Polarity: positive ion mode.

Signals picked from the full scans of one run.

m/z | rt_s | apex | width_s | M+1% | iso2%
586.537 | 1037 | 4.5e1 | 7 | - | -
539.537 | 1037 | 4.3e1 | 14 | - | -
703.679 | 1037 | 2.8e1 | 6 | - | -
509.466 | 1037 | 2.5e1 | 4 | - | -
158.965 | 1037 | 1.3e1 | 5 | - | -
549.516 | 1038 | 5.2e1 | 20 | - | -
487.372 | 1038 | 4.7e1 | 6 | - | -
341.269 | 1038 | 2.0e1 | 4 | - | -
226.958 | 1038 | 1.7e1 | 5 | - | -
447.363 | 1038 | 1.5e1 | 6 | - | -
111.020 | 1038 | 1.2e1 | 5 | - | -
623.629 | 1038 | 5.7e1 | 8 | - | -
661.638 | 1038 | 5.1e1 | 3 | - | -
512.522 | 1038 | 5.0e1 | 7 | 35 | -
567.567 | 1038 | 5.0e1 | 9 | - | -
505.444 | 1038 | 2.9e1 | 4 | - | -
355.284 | 1038 | 2.8e1 | 4 | - | -
421.338 | 1038 | 2.7e1 | 7 | - | -
406.341 | 1038 | 2.5e1 | 8 | - | -
452.410 | 1038 | 2.3e1 | 4 | - | -
628.569 | 1039 | 6.2e1 | 7 | - | -
399.309 | 1039 | 4.8e1 | 5 | - | -
584.623 | 1039 | 3.1e1 | 8 | - | -
528.548 | 1039 | 2.9e1 | 5 | - | -
444.337 | 1039 | 1.7e1 | 6 | - | -
536.520 | 1039 | 6.6e1 | 6 | - | -
182.193 | 1039 | 6.5e1 | 28 | - | -
563.536 | 1039 | 6.0e1 | 7 | - | -
586.524 | 1039 | 4.1e1 | 8 | - | -
545.481 | 1039 | 3.0e1 | 9 | - | -
672.643 | 1040 | 5.9e1 | 6 | - | -
146.984 | 1040 | 3.9e1 | 13 | - | -
571.493 | 1040 | 3.1e1 | 3 | - | -
518.462 | 1040 | 2.6e1 | 6 | - | -
519.470 | 1040 | 2.4e1 | 6 | - | -
335.288 | 1040 | 1.6e1 | 4 | - | -
556.583 | 1040 | 3.4e1 | 6 | - | -
669.627 | 1040 | 3.3e1 | 5 | - | -
633.607 | 1041 | 6.5e1 | 5 | - | -
645.604 | 1041 | 5.2e1 | 4 | - | -
611.626 | 1041 | 4.2e1 | 6 | - | -
712.667 | 1041 | 3.5e1 | 5 | - | -
693.698 | 1041 | 3.3e1 | 5 | - | -
313.244 | 1041 | 3.2e1 | 7 | - | -
542.575 | 1041 | 2.1e1 | 5 | - | -
479.436 | 1041 | 2.0e1 | 4 | - | -
158.971 | 1041 | 1.8e1 | 8 | - | -
464.429 | 1041 | 1.6e1 | 5 | - | -
588.554 | 1041 | 6.4e1 | 8 | - | -
642.595 | 1041 | 5.7e1 | 6 | - | -
649.642 | 1041 | 5.3e1 | 6 | - | -
668.634 | 1041 | 4.8e1 | 4 | - | -
705.687 | 1041 | 4.7e1 | 3 | - | -
401.290 | 1041 | 4.2e1 | 7 | - | -
559.498 | 1041 | 4.2e1 | 10 | - | -
643.590 | 1042 | 5.6e1 | 5 | - | -
526.543 | 1042 | 4.9e1 | 4 | - | -
521.491 | 1042 | 2.9e1 | 5 | - | -
667.736 | 1042 | 2.6e1 | 3 | - | -
663.464 | 1042 | 5.6e1 | 3 | - | -
721.589 | 1042 | 3.7e1 | 6 | - | -
703.593 | 1042 | 3.4e1 | 4 | - | -
726.659 | 1042 | 2.2e1 | 5 | - | -
645.616 | 1043 | 6.6e1 | 7 | - | -
579.562 | 1043 | 6.5e1 | 6 | - | -
619.589 | 1043 | 6.4e1 | 3 | - | -
708.511 | 1043 | 5.8e1 | 8 | - | -
520.491 | 1043 | 4.3e1 | 25 | - | -
443.343 | 1043 | 4.1e1 | 7 | - | -
339.345 | 1043 | 3.9e1 | 7 | - | -
482.449 | 1043 | 2.9e1 | 6 | - | -
569.600 | 1043 | 2.9e1 | 6 | - | -
492.465 | 1043 | 2.6e1 | 7 | - | -
752.524 | 1043 | 2.1e1 | 5 | - | -
103.956 | 1043 | 2.1e1 | 5 | - | -
327.258 | 1043 | 2.0e1 | 5 | - | -
486.504 | 1043 | 1.7e1 | 6 | - | -
567.564 | 1043 | 6.5e1 | 13 | - | -
600.541 | 1043 | 4.8e1 | 5 | - | -
570.600 | 1043 | 4.6e1 | 11 | - | -
533.483 | 1043 | 3.9e1 | 5 | - | -
694.506 | 1043 | 3.4e1 | 4 | - | -
478.444 | 1043 | 1.6e1 | 6 | - | -
499.395 | 1043 | 1.3e1 | 6 | - | -
647.628 | 1044 | 5.6e1 | 8 | - | -
510.501 | 1044 | 4.5e1 | 5 | - | -
684.635 | 1044 | 3.9e1 | 4 | - | -
313.238 | 1044 | 3.8e1 | 17 | - | -
691.546 | 1044 | 3.7e1 | 5 | - | -
385.298 | 1044 | 3.4e1 | 10 | - | -
583.606 | 1044 | 3.3e1 | 3 | - | -
445.324 | 1044 | 3.1e1 | 3 | - | -
509.488 | 1044 | 3.1e1 | 7 | - | -
713.680 | 1044 | 3.1e1 | 5 | - | -
473.356 | 1044 | 2.7e1 | 10 | - | -
136.025 | 1044 | 1.4e1 | 4 | - | -
546.504 | 1044 | 4.2e1 | 9 | - | -
511.500 | 1044 | 3.4e1 | 6 | - | -
544.490 | 1044 | 2.7e1 | 5 | - | -
563.530 | 1045 | 5.1e1 | 8 | - | -
535.509 | 1045 | 4.1e1 | 6 | - | -
686.435 | 1045 | 2.6e1 | 4 | - | -
555.562 | 1045 | 2.3e1 | 4 | - | -
528.563 | 1045 | 2.2e1 | 7 | - | -
250.179 | 1045 | 1.7e1 | 5 | - | -
560.524 | 1045 | 5.5e1 | 5 | - | -
628.585 | 1045 | 5.2e1 | 8 | - | -
599.536 | 1045 | 4.3e1 | 7 | - | -
677.673 | 1045 | 4.1e1 | 4 | - | -
547.497 | 1045 | 4.0e1 | 6 | - | -
103.961 | 1045 | 2.3e1 | 4 | - | -
720.567 | 1045 | 1.7e1 | 5 | - | -
394.361 | 1045 | 1.3e1 | 4 | - | -
672.627 | 1046 | 6.0e1 | 7 | - | -
670.622 | 1046 | 5.7e1 | 5 | - | -
265.974 | 1046 | 2.5e1 | 5 | - | -
738.714 | 1046 | 1.9e1 | 3 | - | -
927.266 | 1046 | 1.3e1 | 4 | - | -
764.541 | 1046 | 6.5e1 | 10 | - | -
548.518 | 1046 | 6.3e1 | 23 | - | -
656.610 | 1046 | 5.5e1 | 6 | - | -
553.546 | 1046 | 4.9e1 | 4 | - | -
512.513 | 1046 | 3.3e1 | 3 | - | -
621.453 | 1046 | 3.1e1 | 4 | - | -
410.361 | 1046 | 1.7e1 | 5 | - | -
778.753 | 1046 | 1.3e1 | 6 | - | -
565.547 | 1047 | 6.2e1 | 9 | - | -
652.682 | 1047 | 6.1e1 | 5 | - | -
526.533 | 1047 | 5.7e1 | 5 | - | -
326.350 | 1047 | 4.8e1 | 3 | - | -
708.525 | 1047 | 4.3e1 | 13 | - | -
726.695 | 1047 | 2.9e1 | 6 | - | -
500.388 | 1047 | 1.1e1 | 6 | - | -
595.604 | 1047 | 6.1e1 | 4 | - | -
614.566 | 1047 | 4.7e1 | 8 | - | -
535.499 | 1047 | 4.1e1 | 8 | - | -
698.638 | 1047 | 4.0e1 | 5 | - | -
542.563 | 1047 | 2.8e1 | 9 | - | -
483.473 | 1047 | 1.6e1 | 3 | - | -
336.315 | 1047 | 1.5e1 | 5 | - | -
589.545 | 1048 | 6.0e1 | 18 | - | -
631.601 | 1048 | 5.9e1 | 17 | - | -
696.659 | 1048 | 5.1e1 | 5 | - | -
401.301 | 1048 | 4.1e1 | 14 | - | -
572.519 | 1048 | 3.3e1 | 5 | - | -
445.315 | 1048 | 2.8e1 | 5 | - | -
406.331 | 1048 | 3.1e1 | 3 | - | -
498.504 | 1048 | 2.8e1 | 11 | - | -
707.737 | 1048 | 2.2e1 | 6 | - | -
491.430 | 1048 | 1.9e1 | 4 | - | -
601.546 | 1049 | 5.6e1 | 16 | - | -
524.521 | 1049 | 5.3e1 | 8 | - | -
685.624 | 1049 | 4.2e1 | 3 | - | -
570.493 | 1049 | 4.2e1 | 2 | - | -
693.689 | 1049 | 3.8e1 | 7 | - | -
734.741 | 1049 | 3.7e1 | 4 | - | -
584.501 | 1049 | 3.1e1 | 9 | - | -
103.958 | 1049 | 2.5e1 | 5 | - | -
415.307 | 1049 | 2.5e1 | 4 | - | -
158.967 | 1049 | 1.8e1 | 7 | - | -
766.733 | 1049 | 1.8e1 | 5 | - | -
551.537 | 1049 | 5.4e1 | 9 | - | -
671.626 | 1049 | 3.9e1 | 4 | - | -
413.276 | 1049 | 3.3e1 | 7 | - | -
744.734 | 1049 | 3.1e1 | 7 | - | -
509.488 | 1049 | 2.7e1 | 8 | - | -
440.373 | 1049 | 2.7e1 | 9 | - | -
519.471 | 1049 | 2.7e1 | 4 | - | -
528.425 | 1049 | 2.3e1 | 4 | - | -
533.371 | 1049 | 1.9e1 | 5 | - | -
742.495 | 1049 | 1.4e1 | 6 | - | -
581.578 | 1050 | 6.3e1 | 4 | - | -
702.676 | 1050 | 5.6e1 | 6 | - | -
357.263 | 1050 | 4.7e1 | 6 | - | -
146.981 | 1050 | 4.2e1 | 7 | - | -
533.474 | 1050 | 3.7e1 | 6 | - | -
217.107 | 1050 | 3.6e1 | 6 | - | -
543.464 | 1050 | 2.3e1 | 6 | - | -
575.533 | 1050 | 5.9e1 | 10 | - | -
512.525 | 1050 | 4.7e1 | 10 | - | -
570.601 | 1050 | 3.5e1 | 3 | - | -
494.472 | 1050 | 3.1e1 | 11 | - | -
147.933 | 1050 | 1.1e1 | 4 | - | -
616.576 | 1051 | 6.5e1 | 8 | - | -
574.536 | 1051 | 5.8e1 | 25 | - | -
522.506 | 1051 | 4.9e1 | 25 | - | -
728.684 | 1051 | 4.6e1 | 6 | - | -
415.296 | 1051 | 2.0e1 | 3 | - | -
540.555 | 1051 | 6.5e1 | 7 | - | -
443.340 | 1051 | 3.9e1 | 10 | - | -
413.282 | 1051 | 3.9e1 | 7 | - | -
261.138 | 1051 | 1.9e1 | 4 | - | -
366.323 | 1051 | 1.4e1 | 7 | - | -
680.687 | 1052 | 6.2e1 | 7 | - | -
561.516 | 1052 | 5.3e1 | 18 | - | -
720.718 | 1052 | 4.2e1 | 8 | - | -
686.448 | 1052 | 1.7e1 | 4 | - | -
421.335 | 1052 | 1.3e1 | 2 | - | -
577.550 | 1052 | 5.7e1 | 6 | - | -
704.691 | 1052 | 5.7e1 | 9 | - | -
